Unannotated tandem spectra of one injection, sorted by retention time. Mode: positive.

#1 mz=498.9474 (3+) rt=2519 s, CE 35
Mass, height %
379.7826, 44
380.4050, 8
428.1262, 7
436.4709, 100
442.3298, 47
485.8937, 13
487.6513, 9
515.5148, 9
525.4033, 7
550.4096, 18
624.3820, 72
663.1225, 59
737.4229, 58
738.3875, 9

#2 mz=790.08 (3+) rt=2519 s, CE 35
Mass, height %
499.5490, 100
549.1219, 11
720.3761, 28
844.7720, 74
901.8777, 34
958.5196, 19
959.2003, 34
1015.8539, 56
1898.2600, 10
1968.8021, 18
1975.7786, 14
1976.8151, 13
1979.6793, 25
1986.1516, 27

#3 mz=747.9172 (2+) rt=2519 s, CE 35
Mass, height %
624.3607, 4
655.2483, 6
663.4171, 24
664.0797, 100
712.9599, 5
732.0715, 4
738.4630, 5
872.5486, 6
873.6294, 5
917.8335, 12
971.6739, 5
972.6316, 5
1192.6290, 5
1305.7465, 4

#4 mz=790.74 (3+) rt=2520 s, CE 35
Mass, height %
499.5475, 100
500.4966, 9
720.2966, 15
779.1313, 12
844.7685, 58
845.5370, 21
901.8161, 15
958.8171, 32
1015.8819, 31
1016.5679, 14
1941.5206, 9
1952.3129, 12
1977.6366, 15
1986.7770, 15

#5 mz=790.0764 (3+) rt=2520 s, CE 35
Mass, height %
499.5852, 100
679.1492, 10
720.4695, 27
779.0225, 13
844.8179, 62
845.7000, 11
901.6120, 17
902.2156, 18
958.8862, 36
1007.7192, 10
1015.9282, 49
1983.7795, 11
1988.8187, 16
1997.8591, 12

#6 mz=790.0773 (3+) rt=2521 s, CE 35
Mass, height %
499.4885, 100
548.9336, 13
720.2748, 19
778.8477, 11
844.7628, 70
901.8725, 28
958.5462, 26
959.3196, 17
1015.8928, 54
1947.3649, 10
1973.7278, 14
1980.9520, 14
1987.9535, 66
1991.2756, 54

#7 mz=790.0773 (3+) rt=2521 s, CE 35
Mass, height %
499.5172, 100
500.4365, 9
720.3597, 15
844.7888, 65
845.6848, 18
901.9208, 26
958.8657, 34
959.7832, 12
1015.6877, 25
1016.4489, 23
1920.4811, 11
1930.7966, 12
1976.1277, 9
1986.3558, 10

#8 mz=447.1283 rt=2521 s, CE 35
Mass, height %
285.0771, 100

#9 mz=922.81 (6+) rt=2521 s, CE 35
Mass, height %
873.1541, 19
882.9891, 7
895.5220, 19
898.9084, 71
956.0637, 8
964.2767, 15
1020.3743, 10
1123.2731, 93
1863.7067, 10
1917.6116, 11
1961.7594, 100
1967.8938, 14
1977.7147, 9
1987.3363, 17

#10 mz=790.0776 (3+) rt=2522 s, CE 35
Mass, height %
499.5076, 100
549.0790, 11
720.4095, 23
844.5907, 42
845.2872, 47
901.8058, 19
958.5742, 19
959.3352, 27
1007.3362, 11
1015.8775, 44
1016.8524, 10
1887.8700, 15
1991.0037, 23
1995.7521, 24

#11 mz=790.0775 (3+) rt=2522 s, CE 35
Mass, height %
490.6899, 14
499.5331, 100
720.3602, 25
778.7841, 12
844.7679, 83
901.7184, 20
958.9833, 53
1015.6419, 31
1016.4390, 14
1916.7556, 12
1917.6110, 14
1975.2277, 11
1990.3380, 17
1996.0594, 26

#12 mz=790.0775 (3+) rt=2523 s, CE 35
Mass, height %
499.5159, 100
549.1890, 15
720.5098, 23
778.8854, 22
844.7728, 57
845.6989, 25
901.6807, 27
958.7939, 37
959.6265, 14
1015.5540, 21
1016.3297, 42
1986.9998, 15
1992.1908, 30
1998.1537, 56

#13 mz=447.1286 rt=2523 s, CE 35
Mass, height %
285.1252, 100

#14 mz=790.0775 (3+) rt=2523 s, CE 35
Mass, height %
490.7434, 8
499.5873, 100
549.2300, 13
720.5338, 16
779.1818, 15
844.8773, 52
845.6968, 23
902.1995, 19
958.9620, 36
959.8281, 14
1007.6308, 7
1016.2181, 37
1017.2668, 8
1979.5402, 20

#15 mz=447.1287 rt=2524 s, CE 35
Mass, height %
285.1115, 100

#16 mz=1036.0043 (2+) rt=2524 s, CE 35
Mass, height %
1004.2179, 16
1018.2520, 8
1861.1707, 40
1914.6287, 7
1927.9496, 9
1939.0941, 100
1942.5963, 12
1947.9506, 67
1951.4840, 9
1966.9329, 10
1968.6361, 7
1987.2777, 99
1990.0914, 30
1995.0116, 65

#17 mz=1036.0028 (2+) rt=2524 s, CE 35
Mass, height %
921.7987, 7
1004.5177, 9
1019.1882, 8
1888.9490, 10
1937.1732, 7
1939.7113, 9
1944.8108, 11
1953.1570, 91
1954.3761, 21
1960.3445, 9
1965.5099, 62
1977.7843, 9
1985.8479, 9
1992.9480, 100

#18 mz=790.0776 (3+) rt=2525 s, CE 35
Mass, height %
499.5055, 100
500.4945, 14
720.5157, 18
778.7737, 11
844.8918, 74
845.7150, 17
901.4688, 11
902.3289, 11
958.8253, 24
959.6509, 11
1015.8336, 35
1016.7360, 10
1911.8547, 12
1975.8524, 20

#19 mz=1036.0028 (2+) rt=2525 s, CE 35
Mass, height %
1004.6925, 18
1148.9144, 11
1867.4515, 12
1889.1891, 12
1927.9637, 14
1941.3165, 20
1959.4911, 68
1973.5621, 20
1981.1586, 12
1984.2338, 11
1990.7101, 21
1994.0481, 100
1996.0321, 11
1998.7618, 51

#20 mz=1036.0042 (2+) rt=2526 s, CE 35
Mass, height %
1004.4268, 11
1138.0769, 7
1858.9269, 9
1942.6619, 14
1953.3440, 26
1958.9369, 100
1962.5388, 15
1968.5914, 11
1970.2111, 8
1979.4557, 11
1980.1028, 37
1981.7841, 19
1987.6107, 6
1990.4269, 16

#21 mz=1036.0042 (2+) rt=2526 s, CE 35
Mass, height %
899.4265, 5
1004.7847, 6
1172.6095, 8
1402.6740, 7
1662.3025, 5
1894.5344, 10
1926.0242, 6
1954.8124, 13
1964.0211, 4
1978.4386, 100
1994.8792, 6
1999.3361, 9

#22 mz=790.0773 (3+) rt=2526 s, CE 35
Mass, height %
499.5208, 100
549.2021, 13
720.5065, 30
844.7817, 60
845.7482, 35
901.9429, 27
958.8948, 37
959.6880, 14
1015.5777, 21
1016.3683, 39
1872.0992, 32
1946.1023, 17
1963.2205, 22
1988.5494, 17

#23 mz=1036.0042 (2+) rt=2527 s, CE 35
Mass, height %
976.8522, 21
1403.5316, 17
1474.8512, 27
1807.2802, 20
1917.2841, 25
1918.8933, 36
1921.3236, 93
1961.7081, 41
1964.2098, 57
1967.7609, 100
1985.5844, 77
1993.4559, 18
1995.2195, 48
1996.4535, 22

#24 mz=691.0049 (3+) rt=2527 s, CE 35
Mass, height %
598.4379, 47
678.0987, 34
737.2663, 100
832.2614, 36
878.4962, 88
976.5136, 57
1172.5383, 51
1890.2767, 37
1937.8971, 97
1961.8160, 46
1971.6674, 41
1986.3549, 74
1990.0831, 42
1994.7284, 41

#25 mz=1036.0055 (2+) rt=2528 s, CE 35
Mass, height %
1004.7454, 21
1018.8286, 19
1864.2811, 28
1869.0907, 34
1887.4733, 36
1894.8827, 24
1965.6210, 26
1969.2438, 51
1972.5773, 51
1975.1820, 100
1979.4148, 54
1980.4186, 60
1985.6051, 44
1989.1632, 55

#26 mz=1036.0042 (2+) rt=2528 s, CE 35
Mass, height %
1003.9988, 23
1004.6367, 36
1018.2059, 26
1918.7751, 72
1938.7501, 72
1943.4041, 100
1955.4226, 99
1967.6915, 81
1977.5848, 85
1980.9788, 39
1985.5172, 45
1990.6466, 59
1993.4358, 29
1994.7760, 47

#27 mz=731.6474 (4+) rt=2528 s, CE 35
Mass, height %
409.1914, 4
508.2769, 11
607.2977, 15
674.2831, 87
674.9853, 9
677.2025, 8
767.3658, 100
800.3495, 63
833.1959, 11
859.4020, 5
898.8307, 11
915.1721, 6
1980.8671, 7
1995.7430, 6

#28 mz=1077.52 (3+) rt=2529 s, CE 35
Mass, height %
687.5693, 43
977.7115, 100
983.7692, 47
989.5352, 52
1010.4790, 53
1011.1377, 49
1046.2032, 35
1050.2925, 36
1059.0452, 47
1190.0968, 60
1209.5817, 75
1855.7828, 51
1923.6501, 43
1983.2566, 55

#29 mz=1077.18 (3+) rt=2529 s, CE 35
Mass, height %
640.4825, 13
838.9714, 15
1011.6459, 25
1512.0106, 17
1512.9406, 14
1764.6688, 33
1884.3290, 38
1895.7678, 17
1929.1154, 25
1949.5465, 33
1955.2225, 28
1960.0745, 100
1979.7517, 90
1991.2001, 18

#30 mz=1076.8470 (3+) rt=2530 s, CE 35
Mass, height %
977.5898, 10
983.7927, 11
1010.7551, 16
1059.2229, 18
1214.7102, 23
1934.3020, 35
1938.3077, 11
1957.6310, 26
1965.7328, 14
1968.8353, 100
1978.9166, 10
1979.7556, 17
1986.3749, 12
1999.5814, 50

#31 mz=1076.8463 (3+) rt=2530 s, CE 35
Mass, height %
687.4685, 78
977.7534, 55
989.8270, 76
1010.5923, 72
1031.1357, 40
1037.3625, 51
1139.3992, 42
1190.0471, 80
1209.5322, 41
1214.8425, 63
1373.6735, 38
1855.7592, 100
1982.9036, 92
1999.8129, 46

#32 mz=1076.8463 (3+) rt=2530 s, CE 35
Mass, height %
687.6204, 62
983.9003, 37
990.0874, 32
1011.0054, 59
1190.4198, 53
1856.8134, 31
1946.9104, 69
1948.0721, 34
1962.7220, 70
1979.2620, 46
1987.4689, 100
1997.7050, 34
1998.4236, 59
1999.9532, 55

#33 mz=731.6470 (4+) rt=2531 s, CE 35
Mass, height %
508.2972, 10
607.3000, 13
674.3015, 81
675.1188, 8
767.3526, 100
800.2922, 65
833.3258, 19
1889.9426, 14
1916.2404, 24
1920.4991, 38
1933.5568, 13
1965.9418, 18
1988.3391, 10
1997.4347, 10

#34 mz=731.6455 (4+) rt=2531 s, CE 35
Mass, height %
508.2395, 8
607.2993, 12
674.4324, 100
677.1928, 6
767.4694, 94
800.4913, 58
833.2695, 18
898.7678, 7

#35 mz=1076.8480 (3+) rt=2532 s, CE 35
Mass, height %
977.6477, 21
989.5615, 22
1010.8772, 33
1855.8995, 18
1910.0007, 18
1912.7699, 21
1961.2096, 100
1967.3605, 18
1974.2360, 20
1979.1564, 25
1980.1086, 20
1985.5851, 48
1987.6183, 23
1994.2094, 79

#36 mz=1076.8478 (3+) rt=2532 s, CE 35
Mass, height %
977.7368, 66
983.6340, 68
989.8599, 38
1010.8193, 100
1031.2131, 42
1190.2014, 90
1209.4348, 53
1214.8640, 48
1855.8840, 58
1894.5516, 39
1948.9558, 84
1963.0300, 48
1985.2985, 66
1994.5272, 59

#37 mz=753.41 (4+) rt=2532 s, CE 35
Mass, height %
692.8725, 100
923.4505, 20
1973.3333, 8
1997.5520, 20

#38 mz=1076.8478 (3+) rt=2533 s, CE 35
Mass, height %
687.5789, 60
977.8470, 59
984.0679, 39
989.8031, 30
1010.9208, 79
1031.3348, 47
1037.4757, 36
1059.5830, 33
1190.2927, 100
1209.5553, 38
1215.2623, 67
1379.1205, 39
1856.6166, 48
1977.2638, 73

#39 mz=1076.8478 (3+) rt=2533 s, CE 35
Mass, height %
640.5323, 21
1054.2981, 19
1511.8171, 19
1512.5842, 27
1874.2019, 40
1960.3981, 29
1969.8785, 38
1974.3688, 24
1977.0143, 97
1989.9724, 25
1990.5878, 47
1995.8575, 21
1996.7704, 100
1998.0675, 87

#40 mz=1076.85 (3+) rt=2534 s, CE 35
Mass, height %
1002.1553, 10
1010.5369, 7
1250.8489, 8
1313.5942, 8
1813.0096, 22
1892.2997, 9
1938.2020, 21
1940.6669, 37
1967.3722, 12
1976.6219, 18
1983.5045, 26
1986.4200, 7
1988.1600, 8
1999.3502, 100

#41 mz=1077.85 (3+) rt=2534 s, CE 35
Mass, height %
687.5983, 25
977.8622, 16
983.9585, 22
989.9523, 15
1010.9100, 21
1031.4412, 46
1059.2969, 24
1190.2981, 100
1214.9926, 19
1856.9010, 21
1886.9368, 30
1923.0917, 18
1929.0931, 19
1951.3190, 16

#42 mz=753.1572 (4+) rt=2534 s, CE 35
Mass, height %
688.6175, 5
692.9120, 100
923.5327, 16
1985.6205, 6

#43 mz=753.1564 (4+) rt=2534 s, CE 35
Mass, height %
692.8414, 100
923.3875, 19
1902.0555, 12

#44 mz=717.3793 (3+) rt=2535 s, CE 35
Mass, height %
635.2342, 25
640.5316, 14
658.5685, 5
667.8690, 100
668.6323, 7
673.9637, 36
682.5870, 7
756.1638, 38
917.1104, 7
951.7431, 9
960.8148, 5
1010.2966, 5
1992.6007, 8
1998.4176, 26

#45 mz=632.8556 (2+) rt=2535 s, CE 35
Mass, height %
470.4974, 19
478.1929, 39
566.6063, 18
573.5070, 48
575.4908, 22
674.0533, 17
769.4997, 57
772.1944, 35
826.5914, 99
827.5291, 20
830.5405, 41
831.6901, 18
1131.6565, 100
1132.7524, 54

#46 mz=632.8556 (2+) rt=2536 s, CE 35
Mass, height %
421.0438, 19
470.5703, 24
478.1965, 50
566.5412, 26
573.4013, 45
575.7057, 19
674.3179, 17
769.6003, 59
770.6540, 31
826.5684, 97
827.6041, 26
830.6487, 57
1131.6545, 100
1132.6853, 85

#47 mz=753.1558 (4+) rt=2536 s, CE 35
Mass, height %
692.8616, 100
923.4485, 21
1959.2091, 6

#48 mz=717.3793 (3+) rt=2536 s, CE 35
Mass, height %
634.8984, 23
640.5954, 20
658.5784, 6
662.2007, 5
667.9196, 100
673.9700, 38
682.5862, 9
755.9653, 24
756.7075, 22
916.9897, 5
951.6818, 9
960.7946, 7
1963.8796, 6
1971.1788, 5

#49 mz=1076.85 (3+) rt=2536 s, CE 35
Mass, height %
640.3671, 14
1001.5477, 13
1010.6135, 31
1511.8206, 15
1880.0315, 20
1885.9124, 11
1927.0912, 60
1938.9674, 10
1956.5516, 30
1976.0458, 100
1993.3229, 21
1994.2791, 27
1995.4989, 21
1997.3132, 36

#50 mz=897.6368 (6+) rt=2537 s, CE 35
Mass, height %
607.3263, 14
856.5403, 41
859.6537, 43
871.9875, 11
924.9326, 17
948.9099, 31
952.4033, 100
968.7668, 27
972.3499, 34
981.0369, 12
1023.5089, 12
1127.4907, 14
1883.1288, 19
1957.6622, 12

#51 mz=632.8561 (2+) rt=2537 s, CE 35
Mass, height %
421.2352, 17
470.4813, 28
478.2364, 34
566.3033, 17
573.4036, 41
575.4442, 16
674.2946, 27
765.7224, 16
769.5569, 54
826.5397, 82
830.6835, 41
887.5891, 16
1131.6714, 100
1132.6791, 46

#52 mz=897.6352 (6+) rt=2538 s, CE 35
Mass, height %
818.0599, 18
836.8392, 28
856.4707, 34
859.6341, 61
875.0992, 16
924.9688, 29
948.9482, 66
951.9482, 14
952.5585, 100
968.7521, 23
972.3109, 74
981.3567, 16
1031.3855, 28
1982.3346, 20

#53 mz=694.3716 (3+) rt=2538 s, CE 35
Mass, height %
299.1326, 6
835.7669, 100
836.6298, 9
892.3224, 12
893.0606, 4
927.7613, 28
928.6044, 5
1952.6633, 4
1965.5735, 4
1976.7225, 5
1995.5946, 14
1997.9606, 12

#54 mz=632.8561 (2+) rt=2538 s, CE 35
Mass, height %
417.3331, 20
470.4451, 32
478.2087, 27
566.5219, 15
573.3925, 42
575.6747, 22
674.4327, 18
769.5628, 55
826.5773, 78
827.5807, 27
830.5433, 37
1131.6824, 100
1132.6826, 59
1133.7706, 14

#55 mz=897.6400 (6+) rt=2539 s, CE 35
Mass, height %
836.7911, 17
856.5714, 29
859.5432, 43
871.9944, 12
924.7661, 20
948.9099, 40
952.4017, 100
968.6229, 18
972.2121, 61
981.1810, 15
1031.1636, 12
1957.7255, 16
1968.9495, 15
1980.4061, 15

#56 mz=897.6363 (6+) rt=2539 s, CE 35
Mass, height %
817.8764, 27
836.7648, 38
856.6913, 53
859.5754, 89
924.9675, 66
928.8203, 29
948.8785, 97
952.4644, 100
972.3394, 80
981.1863, 29
1956.3138, 31
1964.3273, 73
1965.4720, 82
1985.3778, 33

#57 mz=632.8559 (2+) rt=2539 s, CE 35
Mass, height %
392.9243, 15
470.4547, 28
478.2140, 45
552.2970, 16
573.3987, 27
674.3326, 34
769.5150, 41
770.6170, 19
826.5805, 68
830.4639, 35
887.7065, 15
939.6738, 17
1131.6665, 100
1132.8191, 41

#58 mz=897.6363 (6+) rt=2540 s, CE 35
Mass, height %
607.3279, 23
836.7640, 34
839.7507, 20
856.5142, 81
859.5124, 98
924.8950, 27
944.5540, 20
948.6985, 72
952.2771, 100
968.5688, 29
972.1465, 65
1031.2860, 31
1928.4845, 27
1999.7854, 26

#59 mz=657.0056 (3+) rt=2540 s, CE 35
Mass, height %
557.5220, 32
595.1227, 11
835.6913, 100
892.0505, 7
1960.4369, 8

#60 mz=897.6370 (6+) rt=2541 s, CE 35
Mass, height %
836.7216, 17
853.4194, 14
856.5029, 24
859.5961, 56
924.9601, 28
945.0986, 13
948.8287, 54
952.3997, 100
972.2114, 46
981.4152, 16
1031.2878, 17
1933.5276, 31
1970.9211, 67
1993.5355, 19

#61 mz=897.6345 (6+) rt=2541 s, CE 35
Mass, height %
607.2979, 21
856.3747, 93
859.4759, 47
874.9306, 44
924.9847, 53
948.8569, 62
952.3039, 100
959.0786, 17
972.1360, 69
1027.1107, 21
1031.1541, 37
1832.7089, 67
1928.0597, 41
1979.2274, 37

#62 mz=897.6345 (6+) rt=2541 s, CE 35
Mass, height %
836.6566, 23
856.5323, 47
859.5359, 48
925.1064, 31
948.9177, 57
952.4543, 100
968.7289, 23
972.2687, 51
981.4026, 20
1027.2772, 18
1031.4001, 25
1127.7361, 20
1974.5950, 23
1982.7526, 16

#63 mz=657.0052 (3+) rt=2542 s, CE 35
Mass, height %
557.6820, 30
589.4100, 5
595.2303, 10
835.7438, 100
836.6819, 8
892.3051, 5
1939.8142, 4
1969.2039, 6
1971.4524, 16

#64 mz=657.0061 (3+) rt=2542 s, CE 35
Mass, height %
557.4751, 34
589.4725, 5
595.1514, 13
835.6600, 100
1947.1298, 5
1954.7405, 6

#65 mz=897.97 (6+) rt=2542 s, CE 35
Mass, height %
508.1613, 13
836.7045, 12
856.3472, 19
859.5692, 63
925.0854, 14
944.8124, 15
948.7934, 43
952.4105, 100
972.2513, 56
981.2100, 13
1027.2549, 10
1190.4552, 14
1988.5052, 35
1997.2733, 11

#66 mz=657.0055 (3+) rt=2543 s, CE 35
Mass, height %
557.5035, 36
595.1166, 12
835.6274, 100
892.2290, 6

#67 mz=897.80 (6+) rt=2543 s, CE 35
Mass, height %
830.6077, 25
879.6592, 18
952.2625, 21
1232.1576, 24
1915.9991, 20
1960.3268, 27
1963.7059, 45
1973.2185, 17
1978.5769, 100
1981.8806, 22
1993.9520, 23
1996.0413, 80
1997.5067, 20
1998.1549, 50

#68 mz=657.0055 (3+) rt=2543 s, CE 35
Mass, height %
557.6118, 30
595.3351, 10
835.7751, 100
836.7858, 6
892.3080, 6

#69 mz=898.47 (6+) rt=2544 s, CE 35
Mass, height %
836.8182, 23
856.3564, 19
857.0392, 20
859.6784, 59
875.1130, 22
925.2521, 19
949.2437, 36
952.5650, 100
968.6538, 16
972.3107, 64
981.3457, 16
985.0897, 14
1031.3660, 17
1996.9325, 16

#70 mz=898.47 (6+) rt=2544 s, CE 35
Mass, height %
836.9735, 15
856.6291, 28
859.6936, 53
875.1555, 13
925.0024, 31
928.6597, 16
944.8779, 16
948.9873, 50
952.5261, 100
972.3437, 59
981.4544, 14
1031.2795, 19
1960.2460, 18
1995.6144, 19

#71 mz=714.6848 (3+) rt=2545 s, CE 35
Mass, height %
586.8317, 44
637.3763, 19
669.3777, 52
685.0739, 70
692.8473, 78
737.2724, 100
780.5065, 18
878.5681, 49
976.4516, 29
1059.5334, 24
1172.5891, 35
1951.7091, 21
1968.4821, 41
1969.8824, 27

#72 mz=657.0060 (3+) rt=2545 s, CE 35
Mass, height %
557.6191, 56
589.3890, 6
595.3257, 18
608.6773, 7
681.6547, 5
826.6741, 5
835.5300, 100
836.1548, 68
892.2291, 9
1873.0663, 5
1874.8463, 6
1962.0052, 8

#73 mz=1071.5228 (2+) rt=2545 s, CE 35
Mass, height %
1004.5762, 24
1006.9146, 18
1020.6289, 22
1046.3640, 21
1935.7078, 48
1946.1663, 35
1951.1112, 39
1963.5184, 45
1964.9083, 66
1966.1566, 39
1973.0022, 20
1977.2375, 46
1993.7424, 100
1995.5803, 89

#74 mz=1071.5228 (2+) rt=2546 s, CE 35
Mass, height %
1004.9701, 9
1834.9403, 9
1899.8282, 13
1916.6051, 34
1938.4369, 22
1967.3556, 100
1975.4128, 15
1977.6752, 25
1978.9500, 50
1980.4098, 28
1985.3422, 69
1989.8064, 28
1991.6493, 40
1998.5316, 15

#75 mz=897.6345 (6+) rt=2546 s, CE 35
Mass, height %
607.3062, 14
836.7444, 23
856.6404, 38
859.6005, 50
872.1736, 14
875.0120, 12
924.9607, 17
925.5935, 13
944.9881, 11
948.9870, 46
952.5889, 100
968.6550, 12
972.3122, 44
1031.0840, 13

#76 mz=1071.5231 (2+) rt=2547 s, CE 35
Mass, height %
1043.9918, 16
1168.9001, 14
1207.4036, 10
1374.0823, 10
1850.2108, 10
1930.6331, 43
1946.7004, 27
1947.3933, 11
1957.5912, 17
1960.4407, 11
1970.8264, 26
1973.7874, 100
1979.3827, 12
1999.1233, 67

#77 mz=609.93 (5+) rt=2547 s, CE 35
Mass, height %
508.2366, 27
564.0187, 49
625.3440, 17
630.9009, 100
704.6805, 53
756.0444, 99
775.4495, 54
807.6679, 40
1894.3025, 16
1933.9889, 29
1965.9833, 41
1968.7024, 28
1974.1556, 13
1984.6205, 26

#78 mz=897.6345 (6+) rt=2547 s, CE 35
Mass, height %
830.8913, 100
859.3467, 44
944.7000, 41
952.2176, 71
955.1865, 35
968.6365, 32
972.1771, 61
1923.4524, 56
1941.0900, 33
1941.9216, 68
1953.2424, 49
1959.5685, 44
1991.7440, 43
1995.8888, 57

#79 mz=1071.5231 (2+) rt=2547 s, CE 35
Mass, height %
1057.1873, 14
1059.9753, 18
1182.9597, 19
1207.7751, 14
1807.6810, 48
1924.2117, 53
1935.5232, 100
1938.9944, 26
1953.8303, 33
1971.5280, 16
1982.3859, 16
1987.7410, 27
1990.1547, 33
1998.8785, 19

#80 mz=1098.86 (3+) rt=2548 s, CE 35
Mass, height %
1054.5568, 9
1076.8479, 7
1393.3766, 8
1876.3596, 7
1897.8772, 10
1903.2745, 7
1946.0095, 6
1959.0233, 30
1961.7869, 8
1968.3519, 7
1973.9415, 6
1977.9078, 100
1990.9877, 8
1994.0417, 15

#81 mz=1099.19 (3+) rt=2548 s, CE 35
Mass, height %
1050.7854, 16
1054.2714, 72
1060.2277, 37
1081.0188, 18
1393.8269, 41
1589.9929, 62
1913.0944, 25
1923.9714, 26
1949.5970, 18
1952.7341, 45
1957.8405, 100
1961.8665, 21
1994.2797, 44
1995.3860, 41

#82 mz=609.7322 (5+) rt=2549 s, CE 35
Mass, height %
508.1960, 20
563.8792, 42
625.4001, 15
630.9415, 41
655.3549, 7
691.7105, 9
704.6639, 20
756.1473, 100
775.5622, 30
807.6837, 34
1020.8791, 9
1889.7933, 6
1938.0155, 10
1999.7264, 6

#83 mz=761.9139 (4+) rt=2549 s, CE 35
Mass, height %
607.3057, 14
704.6716, 84
712.2838, 26
718.0965, 11
807.8381, 100
822.8681, 10
840.8135, 58
873.6216, 13
939.2515, 8
1909.1083, 9
1984.2771, 8
1991.2864, 13
1998.5145, 12
1999.5837, 23

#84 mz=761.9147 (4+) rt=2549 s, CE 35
Mass, height %
678.9506, 25
685.0005, 9
704.6365, 26
711.8321, 100
712.8382, 10
717.8995, 28
807.6970, 50
821.9687, 20
840.6184, 17
1017.4336, 13
1950.2063, 94
1966.3710, 20
1991.8143, 17
1996.8673, 13

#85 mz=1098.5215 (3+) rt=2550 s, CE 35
Mass, height %
1083.1565, 7
1318.1598, 5
1931.5491, 6
1935.5031, 5
1946.8625, 9
1948.0216, 18
1949.0704, 7
1951.7762, 9
1958.7336, 23
1961.7301, 51
1962.7732, 18
1981.9779, 65
1985.8351, 58
1995.0320, 100

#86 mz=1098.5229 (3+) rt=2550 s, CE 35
Mass, height %
1048.5027, 40
1054.2317, 51
1060.1864, 29
1080.6503, 46
1244.6018, 44
1895.2426, 100
1934.0038, 58
1940.2848, 47
1949.5629, 31
1955.0402, 49
1963.9100, 72
1968.3473, 50
1994.9979, 28
1999.2413, 60

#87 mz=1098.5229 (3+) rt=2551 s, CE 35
Mass, height %
801.8412, 10
1004.8555, 11
1010.8164, 17
1048.2269, 7
1054.5947, 100
1060.5259, 43
1515.9010, 8
1524.7991, 14
1581.1477, 7
1590.2606, 87
1919.6692, 17
1978.5731, 70
1989.1774, 8
1993.3558, 10

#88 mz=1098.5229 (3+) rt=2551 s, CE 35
Mass, height %
1081.1683, 8
1887.4611, 100
1944.8412, 4
1952.7468, 14
1972.8517, 10
1979.9714, 7
1981.1345, 8
1989.6282, 29

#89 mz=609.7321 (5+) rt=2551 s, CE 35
Mass, height %
508.2272, 43
563.8868, 60
625.3245, 23
630.8505, 97
691.5216, 17
704.6601, 48
756.0285, 100
756.9411, 13
775.3322, 36
807.7029, 56
1904.4135, 22
1959.8109, 16
1980.0250, 12
1980.9934, 35

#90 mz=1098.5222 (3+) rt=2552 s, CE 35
Mass, height %
1882.1664, 27
1885.7340, 33
1886.3719, 8
1894.2799, 11
1898.0237, 29
1923.2626, 38
1924.3085, 8
1927.5441, 17
1946.2587, 45
1961.3771, 8
1965.2273, 9
1982.7913, 28
1984.8116, 100
1986.6691, 33

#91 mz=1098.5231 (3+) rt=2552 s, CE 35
Mass, height %
1054.3934, 34
1060.2881, 14
1086.8223, 22
1912.9498, 56
1943.4020, 15
1951.1560, 70
1952.3313, 100
1956.4374, 28
1960.9388, 48
1966.5779, 13
1972.2091, 18
1979.8761, 16
1981.4480, 44
1994.4432, 24

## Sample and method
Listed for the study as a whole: food metagenome, blank sample
Acquired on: LTQ-FT (Thermo Fisher Scientific)
Run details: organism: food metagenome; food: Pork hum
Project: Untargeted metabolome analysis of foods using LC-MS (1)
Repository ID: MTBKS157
